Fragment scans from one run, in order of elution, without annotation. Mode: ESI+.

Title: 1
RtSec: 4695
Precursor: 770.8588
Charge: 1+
data:
  482.7545: 100
  496.7701: 87
  226.9515: 57
  498.7486: 45
  468.7386: 44
  516.7595: 32
  572.8238: 29
  90.9770: 21
  158.9642: 19
  470.7170: 18
  528.7593: 15
  454.7221: 14
  558.8051: 14
  542.7737: 14
  578.7938: 14
  484.7330: 14
  483.7527: 12
  530.7738: 12
  216.9225: 12
  481.7609: 12
  564.7805: 12
  472.6953: 11
  512.7646: 11
  488.7207: 10
  440.7066: 9
  480.7545: 9
  495.7747: 9
  497.7624: 9
  510.7826: 9
  456.7039: 9
  514.7529: 8
  494.7721: 7
  540.7991: 7
  469.7324: 6
  508.7171: 6
  500.7358: 6

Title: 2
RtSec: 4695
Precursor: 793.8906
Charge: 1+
data:
  90.9771: 100
  472.8789: 96
  226.9514: 70
  518.7941: 67
  504.7769: 65
  158.9641: 46
  216.9226: 46
  80.9483: 45
  414.8377: 33
  458.8624: 33
  459.8677: 27
  521.7780: 26
  400.8225: 25
  423.8340: 23
  146.9817: 22
  240.2327: 22
  369.9091: 22
  427.8475: 21
  563.8290: 19
  505.7764: 19
  538.7815: 12
  577.8380: 12
  428.8521: 12
  608.8598: 12
  532.8112: 12
  82.9454: 12
  409.8162: 12
  218.9194: 11
  86.0970: 11
  441.8542: 10
  503.7732: 10
  382.8091: 9
  517.7932: 9
  405.8167: 9
  569.7997: 9
  396.8275: 9

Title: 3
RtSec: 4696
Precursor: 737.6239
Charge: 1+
data:
  737.6193: 100
  90.9772: 15
  226.9519: 9
  158.9640: 9
  80.9484: 8
  216.9229: 6
  164.0084: 5
  339.1574: 4
  218.9200: 3
  120.9660: 3
  496.7237: 2
  82.9454: 2
  576.7008: 1
  62.9823: 1
  574.7081: 1
  200.9525: 1
  575.4999: 1
  597.4848: 1
  547.6829: 1
  146.9809: 1
  601.5517: 1

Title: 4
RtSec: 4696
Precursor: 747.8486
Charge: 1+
data:
  519.7642: 100
  505.7491: 93
  90.9772: 89
  549.8115: 75
  555.7853: 72
  507.7637: 63
  541.7698: 60
  226.9514: 53
  158.9641: 51
  216.9234: 43
  493.7470: 35
  80.9483: 33
  491.7346: 29
  535.8012: 28
  527.7557: 25
  506.7540: 24
  339.1594: 19
  518.7742: 18
  679.4544: 15
  554.7889: 10
  540.7723: 10
  504.7626: 10
  520.7661: 10
  213.9436: 9
  490.7591: 9
  492.7447: 9
  218.9201: 9
  489.7562: 9
  465.7145: 9
  550.8145: 9
  513.7367: 8
  537.7734: 8
  508.7632: 8
  476.7484: 8
  59.0498: 7
  82.9456: 7

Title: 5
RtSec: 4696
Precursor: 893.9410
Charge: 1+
data:
  381.8706: 100
  395.8860: 82
  367.8554: 32
  90.9771: 29
  226.9513: 27
  158.9638: 19
  399.8810: 16
  216.9225: 15
  413.8956: 12
  80.9482: 10
  503.8586: 10
  363.8609: 10
  379.8755: 8
  382.8745: 7
  393.8933: 7
  349.8435: 6
  396.8875: 6
  489.8415: 3
  337.8451: 3

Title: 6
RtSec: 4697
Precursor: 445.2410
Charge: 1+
data:
  345.1882: 100
  359.0280: 19
  91.0579: 16
  90.9771: 11
  167.0554: 7
  346.1915: 6
  355.2078: 6
  172.9797: 5
  273.1675: 4
  73.0474: 4
  220.8835: 4
  158.9643: 4
  313.1974: 4
  294.9565: 4
  360.0276: 3

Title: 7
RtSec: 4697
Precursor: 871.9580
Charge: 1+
data:
  495.8898: 100
  481.8741: 32
  90.9771: 22
  496.8903: 18
  423.8322: 16
  226.9516: 15
  437.8475: 14
  483.8552: 12
  469.8315: 11
  158.9639: 11
  439.8253: 10
  494.8951: 9
  216.9227: 8
  409.8157: 8
  493.8961: 7
  369.9088: 6
  405.8208: 5
  467.8554: 5
  80.9483: 5
  482.8701: 5
  355.8946: 4
  453.8413: 4
  621.4826: 4

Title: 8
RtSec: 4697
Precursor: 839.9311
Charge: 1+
data:
  495.8894: 100
  226.9514: 64
  90.9771: 45
  423.8318: 38
  481.8723: 30
  437.8459: 29
  158.9640: 25
  469.8366: 25
  439.8282: 24
  483.8559: 23
  80.9484: 20
  216.9217: 17
  409.8163: 16
  496.8891: 13
  425.8135: 12
  405.8216: 11
  411.7929: 8
  391.8059: 6
  419.8390: 5
  467.8559: 5
  361.7956: 4
  381.7835: 4
  218.9197: 4
  62.9823: 4
  184.0731: 4
  377.7881: 4
  198.9568: 4
  456.9465: 4
  451.8655: 3
  450.8608: 3
  395.7998: 3
  383.1830: 3
  772.4969: 3
  363.7755: 3
  422.8312: 3
  494.8958: 3

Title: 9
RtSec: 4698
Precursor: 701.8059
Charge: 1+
data:
  226.9515: 100
  90.9772: 70
  158.9642: 50
  584.7159: 36
  216.9228: 26
  598.7323: 25
  80.9485: 22
  583.7194: 18
  570.6989: 14
  512.7881: 11
  218.9206: 10
  621.3666: 10
  566.7081: 10
  586.6975: 5
  585.7097: 5
  568.6840: 4
  82.9457: 4
  521.7829: 4
  526.8054: 4
  569.6978: 4
  565.7277: 4
  600.7101: 4
  198.9573: 4
  62.9824: 4
  497.7660: 4
  505.7529: 4
  59.0500: 4
  552.6908: 3
  493.7483: 3
  612.7416: 3
  564.7253: 3
  499.7243: 3

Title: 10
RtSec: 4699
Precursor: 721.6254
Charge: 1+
data:
  721.6255: 100
  90.9772: 25
  226.9512: 10
  321.9012: 7
  358.0049: 6
  363.0560: 6

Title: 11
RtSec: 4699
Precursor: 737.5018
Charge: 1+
data:
  737.4977: 100
  90.9771: 10
  226.9515: 7
  158.9642: 6
  216.9230: 4
  80.9484: 2
  164.0082: 2
  120.9663: 2
  200.9527: 2
  82.9455: 2
  339.1569: 1
  198.9572: 1
  574.7112: 1
  383.1848: 1
  62.9826: 1
  146.9817: 1
  218.9203: 1
  596.4713: 1
  595.4698: 1
  560.6963: 1
  198.9740: 1
  352.9008: 1
  496.7229: 1
  262.2189: 1
  498.7096: 1
  172.9793: 1
  342.8719: 1
  77.9694: 1

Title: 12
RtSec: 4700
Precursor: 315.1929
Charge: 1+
data:
  254.2121: 100
  254.2483: 46
  269.2667: 34
  255.2152: 6
  84.0814: 6
  270.2431: 6
  268.2631: 5
  255.1576: 5
  270.2714: 5
  163.0054: 4
  62.9825: 4
  215.0891: 4

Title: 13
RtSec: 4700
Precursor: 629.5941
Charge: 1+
data:
  268.2635: 100
  240.2323: 85
  301.2849: 32
  329.3163: 26
  90.9771: 19
  226.9514: 11
  80.9485: 8
  158.9642: 8
  269.2679: 7
  216.9227: 6
  241.2358: 5
  82.9455: 3

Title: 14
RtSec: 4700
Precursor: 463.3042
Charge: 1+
data:
  463.3006: 100
  308.9720: 5
  80.9485: 3
  203.8815: 3
  90.9772: 3
  64.9780: 2
  322.2360: 2
  200.9536: 2
  247.9098: 2
  309.9765: 2
  220.8851: 2
  294.9586: 1
  326.9855: 1
  204.8835: 1
  308.9394: 1
  372.2472: 1
  390.2549: 1
  290.9630: 1
  62.9826: 1
  218.8694: 1
  308.8105: 1
  82.9457: 1
  431.2647: 1
  265.9200: 1

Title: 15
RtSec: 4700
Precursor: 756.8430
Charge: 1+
data:
  90.9772: 100
  226.9514: 76
  216.9227: 67
  158.9641: 61
  80.9484: 41
  184.0739: 31
  688.4830: 31
  482.7531: 12
  544.7957: 10
  218.9205: 10
  427.2130: 9
  562.6871: 8
  740.3348: 8
  741.2866: 7
  198.9569: 7
  339.1559: 7
  468.7371: 7
  82.9457: 7
  62.9825: 6
  484.7377: 6
  612.3764: 6
  620.2265: 5
  503.8675: 5
  489.6673: 5
  320.3813: 5
  125.9310: 5
  228.1553: 5
  367.1918: 5
  255.0766: 4
  60.0572: 4

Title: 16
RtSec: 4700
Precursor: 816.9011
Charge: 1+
data:
  495.8891: 100
  448.8215: 41
  414.8140: 40
  90.9772: 37
  386.7840: 37
  400.7982: 36
  496.7689: 35
  481.8741: 34
  434.8051: 30
  226.9516: 29
  372.7676: 27
  406.7746: 23
  420.7892: 22
  437.8486: 22
  469.8378: 22
  358.7532: 21
  423.8325: 21
  428.8305: 18
  158.9640: 17
  483.8500: 17
  439.8262: 16
  432.8251: 16
  418.8091: 16
  404.7909: 14
  482.7538: 14
  390.7805: 14
  80.9484: 14
  482.8785: 13
  216.9231: 13
  425.8133: 13
  392.7588: 12
  496.8897: 12
  472.8815: 11
  446.8418: 11
  409.8161: 10
  510.7832: 10

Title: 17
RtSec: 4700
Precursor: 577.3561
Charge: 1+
data:
  577.3547: 100
  90.9771: 10
  158.9642: 8
  226.9513: 3
  487.3291: 3
  80.9483: 3
  383.1861: 2
  517.3322: 2
  505.3304: 2
  67.0792: 2
  198.9558: 2
  188.9275: 2
  216.9223: 1
  429.2813: 1
  62.9825: 1
  519.3156: 1
  294.9563: 1
  345.1875: 1
  287.1467: 1
  545.3268: 1
  461.2681: 1

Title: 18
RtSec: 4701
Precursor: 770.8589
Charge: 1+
data:
  482.7540: 100
  496.7700: 67
  226.9514: 41
  468.7381: 40
  498.7501: 37
  516.7592: 28
  572.8229: 23
  470.7161: 19
  90.9770: 17
  558.8065: 13
  472.6957: 13
  158.9641: 13
  542.7728: 13
  483.7519: 13
  528.7621: 12
  578.7942: 12
  530.7767: 12
  564.7808: 11
  454.7242: 11
  216.9233: 11
  440.7075: 10
  512.7647: 9
  481.7568: 9
  484.7318: 9
  480.7540: 8
  497.7673: 8
  495.7746: 8
  510.7831: 7
  488.7271: 7
  80.9485: 7
  456.7016: 6
  502.7441: 6
  508.7194: 6
  540.7995: 5
  494.7700: 5
  514.7494: 5

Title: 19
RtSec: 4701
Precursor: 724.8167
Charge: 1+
data:
  454.7219: 100
  482.7541: 99
  468.7393: 96
  456.7008: 58
  484.7341: 57
  576.7089: 45
  90.9771: 44
  562.6917: 43
  504.7806: 39
  519.7637: 37
  549.8119: 37
  592.7047: 36
  486.7107: 33
  502.7424: 33
  590.7241: 32
  544.7905: 31
  548.6774: 31
  522.7303: 31
  505.7496: 29
  578.6893: 28
  560.6724: 28
  226.9515: 27
  556.7151: 25
  546.6583: 25
  622.7118: 25
  440.7044: 24
  574.6866: 23
  594.6843: 23
  518.7936: 23
  472.6946: 22
  564.6733: 21
  470.7196: 20
  474.7114: 20
  577.6865: 19
  158.9640: 18
  606.7162: 18

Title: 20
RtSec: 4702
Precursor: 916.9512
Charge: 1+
data:
  395.8865: 100
  409.9020: 85
  381.8710: 51
  90.9771: 35
  226.9514: 31
  470.8044: 30
  456.7884: 24
  484.8196: 23
  498.8351: 23
  319.8336: 21
  337.8434: 21
  158.9640: 20
  216.9230: 20
  512.8511: 18
  351.8602: 15
  427.9158: 15
  367.8553: 14
  413.8960: 13
  442.7730: 11
  526.8655: 10
  364.8681: 10
  80.9485: 9
  499.8440: 9
  396.8909: 9
  440.7919: 9
  454.8071: 9
  363.8618: 8
  382.8745: 8
  305.8189: 8
  350.8526: 8
  364.7420: 8
  333.8513: 7
  377.8768: 7
  485.8282: 7
  393.8907: 7
  407.9071: 7

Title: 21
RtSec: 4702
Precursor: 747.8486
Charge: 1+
data:
  519.7651: 100
  90.9772: 97
  505.7484: 93
  549.8117: 86
  555.7862: 83
  541.7691: 80
  507.7638: 66
  226.9516: 59
  158.9642: 54
  80.9483: 39
  216.9222: 38
  493.7484: 36
  491.7358: 28
  535.7949: 28
  527.7555: 26
  518.7739: 24
  490.7613: 23
  339.1581: 21
  506.7570: 20
  504.7614: 20
  492.7466: 18
  537.7743: 18
  520.7695: 10
  540.7734: 10
  489.7566: 10
  523.7612: 9
  517.7763: 9
  120.9666: 8
  513.7363: 8
  542.7631: 8
  521.7674: 7
  218.9203: 7
  198.9582: 7
  475.7399: 7
  164.0081: 7
  526.7625: 7

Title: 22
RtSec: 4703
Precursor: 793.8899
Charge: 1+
data:
  90.9770: 100
  472.8793: 99
  226.9514: 73
  504.7775: 71
  518.7938: 66
  158.9641: 59
  414.8365: 54
  216.9236: 45
  423.8309: 43
  80.9485: 41
  521.7820: 31
  458.8642: 29
  538.7842: 29
  577.8468: 28
  146.9820: 24
  459.8720: 24
  240.2325: 23
  409.8152: 23
  533.7798: 22
  471.8817: 22
  82.9455: 22
  86.0969: 21
  369.9106: 19
  400.8215: 13
  428.8535: 13
  693.4341: 12
  391.8071: 11
  425.8133: 11
  445.8557: 11
  427.8447: 11
  519.7742: 10
  503.7803: 10
  517.8005: 10
  355.8945: 9
  473.8796: 9
  405.8231: 9

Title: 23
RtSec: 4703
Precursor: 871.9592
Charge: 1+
data:
  495.8892: 100
  481.8744: 29
  90.9771: 24
  226.9517: 18
  423.8335: 17
  496.8932: 17
  437.8481: 15
  494.8936: 15
  483.8534: 12
  469.8346: 12
  158.9639: 12
  216.9228: 11
  439.8260: 10
  482.8770: 8
  493.8985: 8
  369.9103: 8
  80.9484: 8
  409.8159: 7
  405.8197: 5
  355.8949: 5
  391.8073: 5
  453.8419: 5
  467.8536: 4

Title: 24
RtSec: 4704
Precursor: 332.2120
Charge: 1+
data:
  332.2122: 100
  270.2698: 31
  269.2668: 9
  268.2636: 4
  271.2727: 3
  98.9845: 2

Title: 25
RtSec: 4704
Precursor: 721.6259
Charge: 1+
data:
  721.6219: 100
  90.9771: 64
  216.9229: 39
  226.9520: 39
  66.9418: 39
  158.9643: 37
  80.9484: 31
  480.7578: 20
  452.7231: 18
  466.7425: 18
  454.7109: 11
  82.9455: 10
  588.7199: 9
  148.0132: 8
  482.7414: 8
  218.9212: 7
  481.7486: 7
  484.7268: 7
  560.6897: 6
  464.7444: 5
  337.9930: 5
  542.7964: 5
  395.8899: 5

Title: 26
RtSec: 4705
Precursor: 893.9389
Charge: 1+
data:
  381.8707: 100
  395.8861: 89
  90.9771: 36
  367.8551: 33
  226.9510: 26
  158.9639: 22
  413.8967: 15
  216.9233: 15
  80.9484: 13
  399.8803: 13
  363.8607: 11
  382.8715: 10
  503.8566: 9
  349.8449: 9
  396.8880: 9
  379.8748: 8
  337.8457: 7
  353.8389: 6
  427.2112: 4
  393.8932: 4
  319.8347: 4
  489.8404: 3
  447.7940: 3
  884.6917: 3
  218.9199: 3

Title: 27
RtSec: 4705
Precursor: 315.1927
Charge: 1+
data:
  254.2122: 100
  254.2484: 49
  269.2670: 37
  255.2161: 7
  270.2436: 6
  255.1572: 5
  84.0816: 5
  102.9487: 5
  270.2714: 4
  163.0057: 4
  255.2521: 4
  268.2653: 4

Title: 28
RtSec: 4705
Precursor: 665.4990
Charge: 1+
data:
  148.0135: 100
  558.4858: 70
  540.4757: 51
  90.9771: 34
  226.9513: 24
  548.6778: 23
  198.9568: 18
  130.0030: 17
  158.9643: 16
  216.9228: 16
  80.9484: 14
  562.6937: 12
  559.4904: 11
  541.4805: 9
  530.6646: 8
  532.6512: 7
  580.6652: 7
  546.6615: 7
  218.9202: 6
  552.6364: 6
  550.6556: 6
  516.6508: 6
  62.9826: 6
  549.6746: 6
  594.6808: 5
  536.6417: 5
  563.6898: 5
  518.6307: 5
  564.6729: 5
  534.6608: 5
  566.6507: 5
  520.6474: 4

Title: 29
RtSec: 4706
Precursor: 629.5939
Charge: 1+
data:
  268.2635: 100
  240.2322: 83
  301.2849: 29
  329.3159: 27
  90.9771: 17
  226.9514: 10
  80.9484: 9
  158.9642: 8
  269.2673: 7
  216.9227: 7
  241.2355: 6

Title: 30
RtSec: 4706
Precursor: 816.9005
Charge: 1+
data:
  495.8898: 100
  496.7698: 35
  90.9771: 34
  448.8210: 34
  414.8141: 34
  386.7841: 32
  406.7750: 30
  400.7980: 29
  434.8076: 28
  226.9519: 26
  481.8736: 26
  437.8476: 24
  420.7896: 24
  372.7692: 24
  432.8269: 23
  423.8298: 23
  158.9642: 21
  469.8347: 20
  483.8519: 19
  418.8110: 19
  428.8329: 18
  510.7839: 17
  358.7543: 16
  216.9225: 16
  404.7946: 15
  446.8404: 15
  482.7546: 14
  439.8251: 13
  482.8829: 13
  80.9482: 13
  67.0788: 13
  496.8879: 12
  392.7582: 11
  390.7788: 10
  494.8948: 9
  450.8563: 9

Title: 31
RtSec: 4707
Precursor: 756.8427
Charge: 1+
data:
  90.9771: 100
  226.9511: 76
  158.9643: 53
  80.9486: 44
  216.9227: 42
  688.4823: 37
  184.0738: 25
  454.7252: 12
  701.5443: 11
  218.9203: 11
  427.2106: 11
  482.7531: 10
  468.7390: 9
  82.9455: 9
  544.7925: 8
  576.7094: 8
  62.9825: 8
  549.8098: 8
  562.6920: 8
  590.7164: 8
  689.4916: 6
  290.8661: 6
  64.9780: 6
  502.7518: 6
  339.1595: 6
  270.0531: 5
  438.1363: 5
  64.9677: 5
  57.0706: 4

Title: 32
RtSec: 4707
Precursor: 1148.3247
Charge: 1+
data:
  1148.3228: 100
  90.9771: 28
  226.9517: 28
  158.9641: 24
  80.9485: 11
  216.9231: 10
  82.9453: 2
  146.9825: 2
  239.0956: 2
  218.9211: 2
  435.1921: 2
  734.4816: 2
  708.4907: 1
  437.2070: 1
  760.4955: 1
  122.8663: 1
  134.8190: 1

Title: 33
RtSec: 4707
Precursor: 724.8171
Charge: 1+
data:
  468.7385: 100
  454.7231: 95
  482.7550: 93
  456.7020: 71
  484.7326: 66
  576.7089: 53
  562.6920: 46
  505.7500: 43
  590.7230: 43
  519.7649: 42
  472.6978: 40
  504.7826: 39
  544.7898: 36
  549.8129: 35
  486.7122: 35
  518.7924: 30
  90.9772: 30
  502.7397: 30
  574.6951: 26
  522.7343: 26
  556.7151: 25
  440.7074: 25
  548.6779: 24
  470.7138: 24
  560.6837: 23
  592.6998: 22
  514.7463: 22
  578.6889: 22
  474.7153: 21
  622.7105: 21
  490.7615: 20
  546.6645: 20
  542.7034: 20
  591.7050: 20
  483.7494: 19
  564.6664: 19

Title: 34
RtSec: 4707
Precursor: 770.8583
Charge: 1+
data:
  482.7540: 100
  496.7704: 87
  468.7383: 53
  226.9516: 40
  498.7487: 37
  516.7595: 34
  572.8219: 29
  470.7169: 18
  530.7758: 16
  90.9771: 15
  558.8060: 15
  578.7981: 15
  454.7238: 14
  158.9641: 14
  512.7617: 14
  528.7614: 13
  564.7800: 12
  542.7743: 12
  216.9228: 11
  484.7315: 11
  472.6963: 11
  483.7566: 10
  481.7596: 10
  440.7072: 10
  497.7690: 10
  488.7301: 9
  495.7750: 9
  510.7906: 9
  540.7963: 8
  502.7422: 8
  508.7192: 8
  456.6977: 7
  467.7415: 7
  480.7564: 7
  499.7528: 7
  80.9485: 6

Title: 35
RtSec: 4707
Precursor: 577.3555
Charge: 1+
data:
  577.3549: 100
  90.9771: 14
  158.9641: 8
  226.9517: 5
  487.3263: 3
  216.9223: 3
  80.9484: 2
  505.3330: 2
  188.9277: 2
  383.1819: 2
  403.2283: 1
  198.9559: 1
  62.9823: 1
  545.3271: 1
  91.0575: 1
  429.2805: 1
  345.1873: 1
  519.3145: 1
  517.3347: 1
  287.1469: 1

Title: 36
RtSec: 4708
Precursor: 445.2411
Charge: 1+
data:
  345.1882: 100
  359.0283: 19
  91.0579: 17
  90.9771: 11
  167.0553: 9
  346.1911: 8
  355.2083: 6
  273.1674: 6
  294.9567: 5
  172.9801: 5
  73.0473: 4
  158.9639: 4
  220.8843: 4
  360.0293: 3
  80.9486: 3

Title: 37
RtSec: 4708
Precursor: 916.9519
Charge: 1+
data:
  395.8864: 100
  409.9022: 86
  381.8709: 44
  226.9516: 30
  90.9771: 29
  470.8036: 25
  456.7876: 24
  498.8361: 24
  319.8345: 19
  512.8525: 18
  484.8197: 18
  337.8449: 18
  351.8604: 17
  158.9638: 15
  413.8942: 11
  396.8881: 11
  427.9119: 11
  364.8671: 10
  216.9223: 10
  442.7721: 10
  80.9484: 9
  350.8533: 9
  333.8496: 9
  454.8076: 9
  367.8553: 9
  499.8412: 9
  364.7409: 9
  363.8605: 8
  323.8297: 8
  513.8549: 7
  526.8646: 6
  382.8741: 6
  305.8195: 6
  410.9059: 6
  67.0097: 6
  393.8939: 6

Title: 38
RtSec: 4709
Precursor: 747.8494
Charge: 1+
data:
  519.7651: 100
  555.7859: 92
  505.7459: 91
  90.9771: 91
  549.8118: 85
  541.7719: 69
  226.9515: 60
  158.9641: 57
  507.7650: 53
  493.7494: 47
  491.7324: 33
  80.9484: 32
  216.9224: 31
  504.7619: 25
  527.7540: 23
  535.7955: 23
  518.7765: 21
  540.7718: 20
  490.7613: 18
  506.7596: 17
  554.7914: 16
  218.9207: 15
  339.1580: 15
  82.9457: 15
  465.7209: 15
  520.7635: 14
  513.7363: 8
  580.8297: 8
  534.7964: 8
  556.7875: 8
  548.8157: 8
  542.7688: 7
  477.7204: 7
  687.4849: 7
  479.7325: 7
  462.7271: 7

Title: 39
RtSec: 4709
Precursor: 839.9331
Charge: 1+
data:
  495.8895: 100
  226.9516: 51
  90.9771: 40
  481.8728: 36
  423.8318: 29
  437.8483: 26
  158.9641: 26
  439.8281: 22
  469.8375: 22
  483.8514: 22
  216.9229: 17
  425.8131: 16
  496.8887: 14
  409.8177: 14
  405.8214: 14
  80.9485: 14
  482.8688: 11
  494.8934: 11
  218.9202: 11
  493.8947: 10
  82.9454: 8
  453.8415: 8
  395.8001: 5
  184.0740: 5
  367.7695: 5
  391.8067: 5
  377.7911: 5
  424.8334: 5
  411.7985: 5
  421.8381: 4
  427.2104: 3
  381.7842: 3
  419.8393: 3
  227.9557: 3
  455.8174: 3
  467.8554: 3

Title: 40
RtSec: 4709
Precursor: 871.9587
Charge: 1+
data:
  495.8896: 100
  481.8744: 35
  90.9772: 22
  496.8911: 18
  158.9640: 16
  226.9511: 16
  423.8330: 14
  437.8468: 14
  469.8367: 13
  494.8950: 10
  483.8545: 9
  493.8932: 9
  80.9482: 8
  216.9231: 8
  409.8165: 8
  439.8282: 7
  369.9102: 7
  405.8206: 7
  425.8136: 5
  355.8946: 5

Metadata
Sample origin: Bathymodiolus gladius
Instrument: Q Exactive
Preparation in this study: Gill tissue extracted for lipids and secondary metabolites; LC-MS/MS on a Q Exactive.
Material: gill tissue
Dataset: Bathymodiolus comp
Keywords: metabolomics
